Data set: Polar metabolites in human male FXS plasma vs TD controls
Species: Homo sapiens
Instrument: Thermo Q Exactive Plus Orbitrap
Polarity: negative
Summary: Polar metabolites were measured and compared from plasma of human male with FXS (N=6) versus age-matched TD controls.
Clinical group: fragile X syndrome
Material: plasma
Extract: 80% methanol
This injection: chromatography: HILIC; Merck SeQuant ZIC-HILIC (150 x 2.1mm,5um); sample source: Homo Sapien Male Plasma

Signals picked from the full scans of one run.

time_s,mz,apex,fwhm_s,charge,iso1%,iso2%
9,94.979,9.4e6,12,-,-,-
14,83.024,4.7e6,17,-,-,-
14,131.035,1.3e6,13,1,5,-
14,128.034,9.1e5,13,-,-,-
21,94.979,9.2e6,7,-,-,-
22,134.046,5.9e6,64,-,-,-
25,89.023,1.3e6,9,-,-,-
30,94.979,9.1e6,13,-,-,-
31,128.034,9.3e5,38,-,-,-
37,131.035,8.1e5,6,-,-,-
46,94.979,8.8e6,9,-,-,-
48,106.040,1.2e7,13,-,-,-
50,109.039,2.8e6,10,-,-,-
50,91.029,1.9e6,72,-,-,-
50,82.028,1.3e6,16,1,5,-
50,131.035,1.1e6,10,1,7,-
50,105.045,9.0e5,30,1,8,-
50,82.040,8.9e5,16,-,-,-
56,172.957,3.5e6,38,-,-,-
59,131.035,8.5e5,9,-,-,-
60,94.979,9.1e6,22,-,-,-
64,172.957,3.4e6,6,-,-,-
74,94.979,8.8e6,10,-,-,-
76,106.040,1.2e7,17,-,-,-
76,131.035,1.3e6,22,1,7,-
77,172.957,3.5e6,7,-,-,-
77,89.023,1.4e6,93,-,-,-
82,134.046,5.2e6,6,-,-,-
83,172.957,3.6e6,6,-,-,-
89,94.979,8.8e6,20,-,-,-
89,134.046,5.1e6,6,-,-,-
95,109.039,2.6e6,50,-,-,-
95,154.946,1.8e6,81,-,-,-
95,91.029,1.6e6,33,1,5,-
96,134.046,5.1e6,9,-,-,-
99,172.957,4.0e6,14,-,-,-
101,131.035,1.4e6,12,-,-,-
103,94.979,8.6e6,56,-,-,-
106,465.305,1.5e6,6,1,30,4
106,105.045,1.0e6,66,-,-,-
